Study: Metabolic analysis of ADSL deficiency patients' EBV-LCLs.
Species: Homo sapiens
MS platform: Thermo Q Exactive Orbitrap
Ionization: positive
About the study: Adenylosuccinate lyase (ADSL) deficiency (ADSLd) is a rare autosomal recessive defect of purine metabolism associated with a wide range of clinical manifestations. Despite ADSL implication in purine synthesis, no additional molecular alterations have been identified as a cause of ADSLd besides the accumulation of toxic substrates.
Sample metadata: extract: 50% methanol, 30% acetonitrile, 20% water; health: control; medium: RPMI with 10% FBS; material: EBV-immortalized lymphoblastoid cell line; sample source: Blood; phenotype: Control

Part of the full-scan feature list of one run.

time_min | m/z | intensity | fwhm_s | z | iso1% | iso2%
9.54 | 235.080 | 1.4e6 | 43 | 1 | 8 | -
9.54 | 172.116 | 1.3e6 | 244 | - | - | -
9.56 | 247.140 | 2.8e6 | 14 | 1 | 11 | -
9.58 | 132.085 | 1.2e6 | 19 | - | - | -
9.64 | 90.055 | 2.2e7 | 13 | 1 | 3 | -
9.64 | 132.070 | 4.8e6 | 5 | 1 | 5 | 6
9.67 | 154.059 | 1.5e6 | 15 | - | - | -
9.69 | 132.077 | 6.0e8 | 9 | 1 | 5 | -
9.69 | 83.060 | 5.7e6 | 14 | - | - | -
9.71 | 343.164 | 1.8e6 | 19 | 1 | 15 | -
9.71 | 104.107 | 1.6e6 | 9 | - | - | -
9.73 | 133.074 | 7.4e6 | 14 | - | - | -
9.73 | 132.082 | 4.6e6 | 14 | - | - | -
9.73 | 132.072 | 4.1e6 | 9 | 1 | 6 | -
9.73 | 129.066 | 3.2e6 | 5 | - | - | -
9.73 | 114.066 | 1.8e6 | 14 | - | - | -
9.73 | 132.035 | 1.6e6 | 14 | - | - | -
9.75 | 132.060 | 2.5e6 | 5 | - | - | -
9.75 | 132.091 | 2.4e6 | 15 | - | - | -
9.75 | 132.118 | 1.5e6 | 14 | - | - | -
9.77 | 118.086 | 1.3e7 | 41 | 1 | 7 | -
9.77 | 124.087 | 8.7e6 | 64 | - | - | -
9.77 | 143.082 | 4.1e6 | 28 | - | - | -
9.77 | 104.107 | 2.0e6 | 9 | - | - | -
9.77 | 491.180 | 1.6e6 | 16 | 1 | 24 | -
9.79 | 258.110 | 1.2e8 | 13 | 1 | 9 | 1
9.79 | 280.092 | 1.3e7 | 15 | 1 | 9 | -
9.79 | 110.027 | 2.1e6 | 5 | - | - | -
9.81 | 132.062 | 1.7e6 | 6 | - | - | -
9.85 | 156.077 | 2.9e7 | 30 | 1 | 7 | -
9.85 | 129.066 | 9.6e6 | 11 | 1 | 5 | -
9.85 | 116.071 | 2.0e6 | 10 | - | - | -
9.88 | 110.071 | 3.2e6 | 30 | - | - | -
9.88 | 251.124 | 1.5e6 | 13 | - | - | -
9.90 | 110.027 | 4.1e6 | 11 | 1 | 3 | 5
9.94 | 132.066 | 2.8e6 | 10 | - | - | -
9.96 | 104.071 | 9.9e6 | 28 | - | - | -
9.96 | 143.082 | 3.5e6 | 9 | - | - | -
9.96 | 116.071 | 1.9e6 | 35 | - | - | -
9.96 | 128.954 | 1.2e6 | 29 | - | - | -
10.04 | 131.053 | 5.9e6 | 5 | - | - | -
10.06 | 171.076 | 1.6e7 | 5 | - | - | -
10.06 | 101.071 | 1.0e7 | 18 | - | - | -
10.09 | 170.058 | 8.3e6 | 16 | 1 | 6 | -
10.09 | 84.044 | 6.2e6 | 5 | - | - | -
10.09 | 125.071 | 2.2e6 | 38 | - | - | -
10.09 | 445.165 | 2.0e6 | 11 | 1 | 12 | 7
10.09 | 148.097 | 1.9e6 | 65 | - | - | -
10.11 | 234.077 | 1.4e7 | 39 | 1 | 7 | 5
10.11 | 146.093 | 6.4e6 | 6 | - | - | -
10.11 | 250.051 | 1.7e6 | 16 | - | - | -
10.15 | 191.040 | 2.8e6 | 24 | - | - | -
10.15 | 170.062 | 2.0e6 | 18 | - | - | -
10.15 | 315.127 | 1.9e6 | 19 | 1 | 15 | -
10.17 | 132.077 | 9.1e6 | 5 | - | - | -
10.17 | 152.032 | 2.0e6 | 18 | - | - | -
10.17 | 147.125 | 2.0e6 | 16 | - | - | -
10.17 | 185.032 | 1.7e6 | 19 | - | - | -
10.19 | 133.061 | 1.6e7 | 5 | - | - | -
10.19 | 104.071 | 5.1e6 | 9 | - | - | -
10.21 | 147.076 | 8.4e8 | 15 | 1 | 0 | 1
10.21 | 130.050 | 4.7e8 | 15 | 1 | 5 | 1
10.21 | 148.080 | 4.8e7 | 15 | 1 | 2 | 1
10.21 | 171.076 | 4.0e7 | 15 | 1 | 8 | -
10.21 | 169.058 | 3.5e7 | 13 | - | - | -
10.21 | 101.071 | 2.2e7 | 19 | 1 | 3 | -
10.21 | 84.044 | 1.8e7 | 12 | 1 | 5 | -
10.21 | 146.093 | 1.1e7 | 13 | - | - | -
10.21 | 148.073 | 6.8e6 | 15 | 1 | 3 | -
10.21 | 83.060 | 6.8e6 | 18 | - | - | -
10.21 | 358.164 | 6.7e6 | 16 | 1 | 15 | 7
10.21 | 102.055 | 2.9e6 | 13 | - | - | -
10.23 | 151.048 | 2.9e6 | 18 | - | - | -
10.25 | 147.054 | 1.2e6 | 11 | - | - | -
10.27 | 147.071 | 5.8e6 | 15 | - | - | -
10.27 | 130.045 | 3.3e6 | 14 | - | - | -
10.27 | 147.095 | 2.9e6 | 15 | - | - | -
10.27 | 130.046 | 2.9e6 | 5 | - | - | -
10.27 | 147.084 | 1.9e6 | 15 | - | - | -
10.27 | 130.065 | 1.8e6 | 15 | - | - | -
10.27 | 130.090 | 1.2e6 | 13 | - | - | -
10.27 | 130.057 | 1.2e6 | 14 | - | - | -
10.27 | 116.034 | 1.2e6 | 13 | - | - | -
10.27 | 87.055 | 1.1e6 | 13 | - | - | -
10.27 | 130.034 | 1.1e6 | 6 | - | - | -
10.29 | 133.061 | 3.0e7 | 11 | 1 | 5 | -
10.29 | 147.059 | 1.8e6 | 10 | - | - | -
10.29 | 131.047 | 1.6e6 | 14 | - | - | -
10.34 | 86.060 | 1.5e6 | 6 | - | - | -
10.36 | 90.055 | 2.3e6 | 5 | - | - | -
10.36 | 155.043 | 2.1e6 | 11 | - | - | -
10.38 | 131.053 | 1.0e7 | 5 | - | - | -
10.38 | 87.044 | 2.5e6 | 4 | - | - | -
10.38 | 445.165 | 1.4e6 | 9 | 1 | 17 | -
10.38 | 88.076 | 1.2e6 | 19 | - | - | -
10.38 | 177.025 | 1.2e6 | 11 | - | - | -
10.44 | 132.077 | 1.9e6 | 14 | 1 | 6 | -
10.46 | 104.071 | 5.9e7 | 13 | 1 | 0 | 1
10.46 | 90.055 | 6.4e6 | 8 | 1 | 3 | -
10.46 | 105.074 | 2.6e6 | 13 | 1 | 12 | -
10.48 | 86.060 | 6.2e6 | 13 | 1 | 5 | -
10.50 | 87.044 | 6.6e6 | 10 | 1 | 5 | -
10.50 | 143.082 | 3.0e6 | 28 | 1 | 9 | -
10.50 | 148.097 | 1.7e6 | 5 | - | - | -
10.50 | 128.071 | 1.4e6 | 13 | - | - | -
10.53 | 125.071 | 1.9e6 | 31 | - | - | -
10.55 | 315.158 | 2.1e6 | 19 | - | - | -
10.55 | 370.052 | 1.4e6 | 13 | 1 | 12 | -
10.55 | 426.048 | 1.1e6 | 11 | 1 | 13 | -
10.57 | 348.070 | 3.5e7 | 13 | 1 | 10 | 2
10.57 | 144.982 | 7.8e6 | 49 | - | - | -
10.57 | 146.980 | 4.1e6 | 48 | 1 | 5 | -
10.57 | 87.044 | 3.9e6 | 5 | - | - | -
10.57 | 106.050 | 2.7e6 | 4 | - | - | -
10.57 | 133.061 | 1.4e6 | 9 | - | - | -
10.59 | 559.158 | 4.7e6 | 11 | 1 | 20 | 6
10.61 | 136.062 | 7.6e6 | 6 | 1 | 5 | -
10.63 | 118.086 | 1.3e7 | 29 | - | - | -
10.63 | 101.071 | 7.2e6 | 8 | - | - | -
10.63 | 76.039 | 2.8e6 | 10 | - | - | -
10.65 | 308.091 | 1.2e8 | 11 | 1 | 11 | 4
10.65 | 130.050 | 7.8e7 | 6 | - | - | -
10.65 | 330.073 | 1.2e7 | 12 | 1 | 11 | 4
10.65 | 519.179 | 2.1e6 | 9 | 1 | 22 | 9
10.67 | 84.044 | 8.8e6 | 6 | - | - | -
10.67 | 106.050 | 5.3e6 | 10 | - | - | -
10.67 | 179.048 | 1.6e6 | 11 | - | - | -
10.69 | 83.060 | 5.2e6 | 28 | - | - | -
10.69 | 148.054 | 3.7e6 | 10 | - | - | -
10.71 | 171.076 | 1.1e7 | 14 | 1 | 8 | -
10.71 | 118.061 | 5.1e6 | 9 | - | - | -
10.71 | 131.034 | 1.2e6 | 12 | - | - | -
10.73 | 148.060 | 5.4e8 | 10 | 1 | 0 | 1
10.73 | 130.050 | 1.1e8 | 9 | 1 | 5 | 1
10.73 | 149.064 | 2.9e7 | 12 | 1 | 2 | -
10.73 | 102.055 | 1.9e7 | 11 | 1 | 5 | -
10.73 | 214.091 | 4.6e6 | 48 | 1 | 10 | -
10.75 | 664.116 | 1.1e7 | 12 | 1 | 26 | 5
10.78 | 332.562 | 3.8e6 | 14 | 2 | 33 | -
10.78 | 123.055 | 3.7e6 | 9 | 1 | 8 | -
10.78 | 359.148 | 1.9e6 | 14 | - | - | -
10.78 | 148.080 | 1.1e6 | 16 | - | - | -
10.82 | 212.095 | 1.0e8 | 49 | 1 | 7 | -
10.82 | 118.061 | 4.4e6 | 6 | 1 | 5 | -
10.84 | 194.085 | 5.8e6 | 84 | 1 | 9 | 6
10.84 | 473.120 | 2.1e6 | 10 | 1 | 20 | -
10.84 | 192.024 | 1.5e6 | 16 | - | - | -
10.86 | 216.063 | 4.8e6 | 10 | 1 | 6 | -
10.86 | 361.183 | 1.9e6 | 9 | - | - | -
10.88 | 227.114 | 1.4e6 | 10 | 1 | 14 | -
10.90 | 234.077 | 1.4e7 | 13 | 1 | 7 | 4
10.90 | 189.123 | 3.2e6 | 87 | - | - | -
10.90 | 250.051 | 2.2e6 | 11 | 1 | 6 | 7
10.94 | 171.113 | 1.1e7 | 18 | - | - | -
10.94 | 101.071 | 7.2e6 | 10 | - | - | -
10.94 | 124.087 | 6.1e6 | 24 | - | - | -
10.94 | 116.071 | 2.3e6 | 75 | - | - | -
10.94 | 165.114 | 2.3e6 | 70 | - | - | -
10.94 | 148.097 | 1.6e6 | 25 | - | - | -
10.96 | 143.082 | 2.6e6 | 34 | - | - | -
10.98 | 176.103 | 2.5e6 | 5 | 1 | 8 | -
11.01 | 178.009 | 1.6e6 | 10 | - | - | -
11.03 | 159.076 | 1.4e6 | 10 | - | - | -
11.05 | 134.045 | 2.1e7 | 9 | 1 | 5 | 1
11.07 | 184.073 | 1.2e9 | 5 | - | - | -
11.07 | 156.042 | 3.2e6 | 13 | - | - | -
11.07 | 88.039 | 1.4e6 | 11 | - | - | -
11.09 | 395.161 | 7.0e6 | 15 | 1 | 16 | 6
11.09 | 83.060 | 5.1e6 | 11 | - | - | -
11.09 | 427.106 | 4.2e6 | 11 | - | - | -
11.09 | 339.108 | 2.0e6 | 10 | - | - | -
11.09 | 263.050 | 1.3e6 | 16 | - | - | -
11.11 | 101.071 | 7.0e6 | 11 | - | - | -
11.13 | 184.073 | 1.4e9 | 10 | 1 | 5 | 1
11.13 | 367.139 | 5.4e7 | 10 | 1 | 10 | 2
11.13 | 125.000 | 3.3e6 | 14 | - | - | -
11.15 | 185.071 | 4.8e6 | 15 | - | - | -
11.15 | 578.227 | 3.1e6 | 10 | 1 | 24 | -
11.15 | 550.206 | 2.7e6 | 8 | - | - | -
11.15 | 98.984 | 1.3e6 | 10 | - | - | -
11.17 | 262.051 | 3.1e7 | 19 | 1 | 4 | 4
11.17 | 184.067 | 1.4e7 | 9 | - | - | -
11.17 | 184.099 | 4.4e6 | 11 | - | - | -
11.17 | 184.005 | 2.8e6 | 16 | - | - | -
11.19 | 206.055 | 2.3e7 | 18 | 1 | 5 | -
11.19 | 389.121 | 5.6e6 | 10 | 1 | 9 | -
11.19 | 83.060 | 4.9e6 | 8 | - | - | -
11.19 | 120.102 | 4.6e6 | 5 | - | - | -
11.19 | 184.140 | 2.1e6 | 13 | - | - | -
11.21 | 184.047 | 3.6e6 | 19 | - | - | -
11.21 | 600.209 | 1.4e6 | 8 | - | - | -
11.26 | 417.143 | 5.2e6 | 9 | 1 | 16 | -
11.26 | 284.033 | 1.5e6 | 15 | - | - | -
11.30 | 445.165 | 2.7e6 | 14 | 1 | 22 | 10
11.30 | 139.018 | 1.3e6 | 11 | - | - | -
11.32 | 171.113 | 7.7e6 | 10 | - | - | -
11.34 | 250.051 | 2.5e6 | 25 | 1 | 9 | 8
11.36 | 120.102 | 1.4e6 | 5 | - | - | -
11.38 | 171.113 | 8.5e6 | 9 | - | - | -
11.38 | 124.087 | 5.5e6 | 277 | - | - | -
11.40 | 125.071 | 1.5e6 | 29 | - | - | -
11.42 | 231.098 | 1.1e6 | 10 | 1 | 11 | -
11.45 | 101.071 | 6.8e6 | 118 | - | - | -
11.45 | 144.982 | 5.3e6 | 25 | - | - | -
11.47 | 276.119 | 2.4e6 | 10 | 1 | 11 | -
11.51 | 489.115 | 2.9e6 | 10 | 1 | 15 | -
11.53 | 171.113 | 8.3e6 | 10 | - | - | -
11.55 | 128.954 | 1.3e6 | 21 | - | - | -
11.57 | 216.066 | 1.1e6 | 43 | 1 | 12 | -
11.59 | 234.077 | 2.2e7 | 42 | 1 | 7 | 4
11.70 | 399.145 | 1.1e7 | 13 | 1 | 16 | 3
11.70 | 608.089 | 8.5e6 | 9 | 1 | 19 | 5
11.70 | 625.115 | 3.1e6 | 10 | 1 | 21 | 5
11.70 | 186.076 | 1.7e6 | 11 | 1 | 10 | -
11.70 | 422.036 | 1.3e6 | 9 | 1 | 10 | -
11.70 | 138.055 | 1.2e6 | 11 | 1 | 8 | -
11.72 | 104.071 | 7.5e6 | 50 | - | - | -
11.72 | 212.043 | 4.7e6 | 9 | 1 | 4 | -
11.72 | 204.087 | 3.9e6 | 10 | 1 | 8 | -
11.72 | 74.096 | 3.7e6 | 15 | 1 | 5 | -
11.72 | 630.071 | 1.8e6 | 11 | 1 | 20 | 5
11.78 | 171.113 | 8.0e6 | 17 | - | - | -
11.82 | 128.954 | 1.4e6 | 14 | - | - | -
11.84 | 83.060 | 4.0e6 | 61 | - | - | -
11.87 | 143.082 | 2.4e6 | 32 | - | - | -
11.91 | 349.054 | 1.6e6 | 10 | 1 | 10 | -
11.95 | 165.114 | 2.0e6 | 310 | - | - | -
11.95 | 125.071 | 1.4e6 | 42 | - | - | -
11.97 | 142.026 | 4.9e6 | 13 | 1 | 3 | -
11.99 | 116.071 | 1.3e6 | 8 | - | - | -
12.01 | 143.082 | 2.1e6 | 16 | - | - | -
12.08 | 428.037 | 1.5e7 | 13 | 1 | 10 | 2
12.08 | 146.980 | 2.6e6 | 58 | - | - | -
12.12 | 136.062 | 5.7e6 | 13 | 1 | 5 | -
12.14 | 104.107 | 4.2e6 | 5 | - | - | -
12.24 | 104.107 | 4.4e7 | 5 | - | - | -
12.29 | 447.068 | 1.4e6 | 9 | 1 | 15 | -
12.31 | 166.098 | 2.2e6 | 296 | - | - | -
12.33 | 131.118 | 2.1e6 | 6 | - | - | -
12.37 | 104.110 | 1.2e6 | 14 | - | - | -
12.43 | 104.107 | 2.2e8 | 6 | 1 | 0 | -
12.43 | 105.110 | 1.2e7 | 14 | 1 | 4 | -
12.43 | 144.982 | 6.1e6 | 92 | 1 | 5 | -
12.43 | 143.082 | 2.0e6 | 70 | 1 | 10 | -
12.46 | 131.118 | 4.2e6 | 14 | 1 | 7 | -
12.50 | 171.113 | 6.5e6 | 16 | - | - | -
12.52 | 584.089 | 3.6e6 | 10 | 1 | 17 | 5
12.52 | 239.139 | 2.2e6 | 403 | - | - | -
12.52 | 422.036 | 2.0e6 | 9 | 1 | 12 | -
12.52 | 405.009 | 1.7e6 | 11 | 1 | 14 | -
12.56 | 617.948 | 1.6e6 | 24 | - | - | -
12.56 | 706.226 | 1.1e6 | 23 | - | - | -
12.58 | 618.073 | 1.4e6 | 24 | - | - | -
12.62 | 171.113 | 6.9e6 | 10 | - | - | -
12.62 | 146.980 | 2.5e6 | 202 | - | - | -
12.62 | 125.071 | 1.4e6 | 276 | - | - | -
12.69 | 83.060 | 3.9e6 | 187 | - | - | -
12.79 | 242.642 | 1.4e6 | 13 | - | - | -
12.83 | 265.112 | 1.3e6 | 24 | 1 | 13 | -
12.85 | 277.103 | 1.3e6 | 9 | 1 | 11 | -
12.87 | 422.036 | 1.2e6 | 15 | 1 | 10 | -
12.98 | 710.507 | 1.8e6 | 31 | - | - | -
13.02 | 710.077 | 7.3e6 | 30 | - | - | -
13.02 | 709.934 | 7.1e6 | 37 | 1 | 3 | -
13.02 | 710.221 | 5.8e6 | 34 | - | - | -
13.02 | 709.791 | 5.1e6 | 33 | - | - | -
13.02 | 828.089 | 3.9e6 | 37 | 1 | 5 | -
13.02 | 710.364 | 3.4e6 | 30 | - | - | -
13.02 | 621.193 | 2.4e6 | 28 | - | - | -
13.04 | 828.256 | 3.6e6 | 34 | - | - | -
13.04 | 827.755 | 1.3e6 | 31 | - | - | -
13.06 | 621.318 | 2.9e6 | 30 | - | - | -
13.06 | 621.444 | 2.5e6 | 31 | - | - | -
13.06 | 828.423 | 2.4e6 | 38 | - | - | -
13.06 | 828.590 | 1.8e6 | 30 | - | - | -
13.08 | 508.003 | 5.9e6 | 19 | 1 | 12 | 3
13.08 | 621.569 | 2.3e6 | 29 | - | - | -
13.10 | 104.071 | 6.9e6 | 165 | - | - | -
13.10 | 194.085 | 4.4e6 | 72 | - | - | -
13.12 | 621.694 | 1.3e6 | 26 | - | - | -
13.15 | 709.648 | 2.1e6 | 31 | - | - | -
13.15 | 828.757 | 1.1e6 | 34 | - | - | -
13.17 | 827.922 | 2.9e6 | 35 | 1 | 22 | -
13.19 | 171.113 | 7.1e6 | 29 | - | - | -
13.19 | 144.982 | 4.7e6 | 11 | - | - | -
13.21 | 136.062 | 1.3e7 | 10 | 1 | 6 | -
13.25 | 247.094 | 2.0e6 | 29 | - | - | -
13.35 | 171.113 | 7.6e6 | 25 | - | - | -
13.35 | 144.982 | 5.3e6 | 13 | - | - | -
13.61 | 203.150 | 6.7e6 | 14 | 1 | 8 | -
13.61 | 144.982 | 5.2e6 | 54 | - | - | -
13.61 | 143.082 | 1.9e6 | 136 | - | - | -
13.63 | 164.128 | 2.5e6 | 14 | - | - | -
13.71 | 171.113 | 6.9e6 | 9 | - | - | -
13.80 | 160.076 | 2.5e6 | 28 | 1 | 10 | -
13.97 | 171.113 | 7.3e6 | 14 | - | - | -
13.97 | 234.077 | 6.0e6 | 143 | 1 | 7 | 4
14.08 | 369.250 | 1.7e6 | 14 | 1 | 19 | -
14.12 | 189.160 | 3.2e6 | 12 | 1 | 9 | -
14.38 | 171.113 | 6.6e6 | 12 | - | - | -
14.38 | 144.982 | 4.7e6 | 46 | - | - | -
14.38 | 139.018 | 1.9e6 | 132 | - | - | -
14.44 | 133.097 | 3.6e6 | 14 | 1 | 6 | -
14.44 | 116.071 | 3.0e6 | 18 | 1 | 6 | -
14.55 | 88.076 | 1.2e6 | 152 | - | - | -
14.61 | 161.128 | 8.9e6 | 14 | 1 | 8 | -
14.61 | 144.102 | 2.2e6 | 14 | 1 | 7 | -
15.00 | 246.181 | 2.8e6 | 13 | 1 | 13 | -
15.06 | 171.113 | 6.3e6 | 22 | - | - | -
15.06 | 157.170 | 1.3e6 | 139 | - | - | -
15.29 | 171.113 | 6.1e6 | 8 | - | - | -
15.38 | 147.113 | 2.6e6 | 13 | 1 | 7 | -
15.42 | 144.982 | 4.1e6 | 35 | - | - | -
15.55 | 171.113 | 6.3e6 | 11 | - | - | -
15.55 | 175.119 | 5.5e6 | 4 | - | - | -
15.55 | 139.018 | 2.1e6 | 49 | - | - | -
15.64 | 175.119 | 4.4e7 | 5 | - | - | -
15.76 | 83.060 | 1.7e6 | 6 | - | - | -
15.79 | 386.207 | 2.9e6 | 14 | 1 | 16 | -
15.81 | 175.119 | 1.2e8 | 17 | 1 | 7 | -
15.83 | 176.116 | 1.8e6 | 17 | 1 | 7 | -
15.85 | 146.980 | 1.7e6 | 8 | - | - | -
15.87 | 171.113 | 6.0e6 | 10 | - | - | -
15.91 | 144.982 | 4.8e6 | 103 | - | - | -
15.91 | 83.060 | 2.2e6 | 10 | - | - | -
15.91 | 146.980 | 2.2e6 | 127 | - | - | -
15.91 | 139.018 | 2.2e6 | 39 | - | - | -
15.91 | 143.082 | 1.3e6 | 25 | - | - | -
15.98 | 171.113 | 5.9e6 | 15 | - | - | -
16.38 | 218.186 | 1.3e6 | 42 | 1 | 11 | -
16.42 | 101.071 | 4.3e6 | 103 | - | - | -
16.42 | 104.071 | 3.6e6 | 123 | - | - | -
16.42 | 83.060 | 2.1e6 | 116 | - | - | -
16.44 | 171.113 | 6.1e6 | 28 | - | - | -
16.44 | 143.082 | 1.3e6 | 100 | - | - | -
16.76 | 139.018 | 2.4e6 | 29 | - | - | -
16.91 | 171.113 | 6.3e6 | 24 | - | - | -
16.91 | 139.018 | 2.3e6 | 29 | 1 | 5 | -
17.42 | 139.018 | 2.1e6 | 18 | - | - | -
17.44 | 101.071 | 3.4e6 | 32 | - | - | -
17.59 | 171.113 | 5.7e6 | 14 | - | - | -
17.86 | 144.982 | 4.1e6 | 49 | - | - | -
17.99 | 105.042 | 1.2e6 | 8 | - | - | -
18.07 | 464.883 | 3.3e6 | 13 | 1 | 7 | -
18.07 | 610.865 | 1.7e6 | 13 | 1 | 10 | 2
18.07 | 128.949 | 1.5e6 | 15 | - | - | -
18.07 | 442.901 | 1.2e6 | 14 | 1 | 7 | -
18.07 | 694.847 | 1.2e6 | 13 | 1 | 12 | 4
18.09 | 234.918 | 3.5e7 | 15 | 1 | 2 | 1
18.09 | 318.900 | 1.2e7 | 14 | 1 | 4 | 2
18.09 | 296.918 | 1.1e7 | 15 | 1 | 4 | 2
18.09 | 380.900 | 6.2e6 | 13 | 1 | 6 | 4
18.09 | 252.928 | 5.8e6 | 15 | 1 | 3 | 2
18.09 | 526.883 | 4.0e6 | 13 | 1 | 7 | 4
18.09 | 212.936 | 3.2e6 | 15 | 1 | 5 | -
18.09 | 548.865 | 2.7e6 | 13 | 1 | 9 | 5
18.09 | 486.865 | 2.6e6 | 13 | 1 | 9 | -
18.09 | 106.972 | 2.3e6 | 19 | - | - | -
18.09 | 358.918 | 2.2e6 | 15 | 1 | 5 | 2
18.09 | 105.042 | 2.0e6 | 14 | 1 | 8 | -
18.09 | 632.847 | 1.8e6 | 13 | 1 | 9 | 6
18.09 | 716.829 | 1.4e6 | 13 | 1 | 11 | 7
18.09 | 570.847 | 1.4e6 | 13 | 1 | 13 | -
18.09 | 358.893 | 1.3e6 | 13 | - | - | -
18.11 | 128.953 | 1.8e8 | 18 | 1 | 1 | 1
18.11 | 168.946 | 3.6e7 | 15 | 1 | 1 | 1
18.11 | 274.910 | 1.8e7 | 14 | 1 | 2 | -
18.11 | 340.882 | 6.0e6 | 13 | 1 | 4 | 2
18.11 | 402.882 | 4.7e6 | 13 | 1 | 4 | 4
18.11 | 208.939 | 4.3e6 | 15 | - | - | -
18.11 | 380.874 | 3.0e6 | 13 | 1 | 4 | 2
18.11 | 424.864 | 2.3e6 | 13 | 1 | 6 | -
18.11 | 446.846 | 1.9e6 | 13 | - | - | -
18.16 | 128.957 | 1.2e6 | 15 | - | - | -
18.22 | 250.892 | 5.3e6 | 11 | 1 | 2 | 8
18.22 | 290.884 | 2.6e6 | 11 | - | - | -
18.22 | 334.874 | 1.9e6 | 11 | 1 | 3 | 7
18.22 | 312.892 | 1.6e6 | 10 | - | - | -
18.24 | 184.920 | 6.8e6 | 11 | 1 | 1 | 7
18.26 | 144.927 | 3.4e7 | 13 | 1 | 1 | 7
18.28 | 78.956 | 3.9e6 | 18 | - | - | -
18.30 | 266.866 | 2.7e6 | 10 | - | - | -
18.32 | 200.894 | 3.6e6 | 13 | - | - | -
18.37 | 160.901 | 2.3e7 | 15 | 1 | 1 | 14
18.37 | 282.840 | 1.9e6 | 11 | - | - | -
18.39 | 216.868 | 2.2e6 | 11 | - | - | -
18.39 | 298.813 | 1.2e6 | 10 | - | - | -
18.41 | 176.875 | 1.3e7 | 11 | 1 | 1 | 22
18.41 | 94.930 | 7.7e6 | 10 | - | - | -
18.41 | 96.928 | 1.2e6 | 11 | - | - | -
18.43 | 250.051 | 4.6e6 | 27 | 1 | 7 | 8
18.54 | 124.087 | 2.1e6 | 134 | - | - | -
18.71 | 101.071 | 2.5e6 | 133 | - | - | -
18.71 | 146.980 | 1.6e6 | 137 | - | - | -
18.79 | 139.018 | 2.1e6 | 33 | - | - | -
19.20 | 189.123 | 1.1e6 | 272 | - | - | -
19.33 | 171.113 | 5.8e6 | 79 | - | - | -
19.33 | 139.018 | 2.4e6 | 28 | - | - | -
19.77 | 171.113 | 5.6e6 | 24 | - | - | -
20.03 | 171.113 | 5.6e6 | 15 | - | - | -
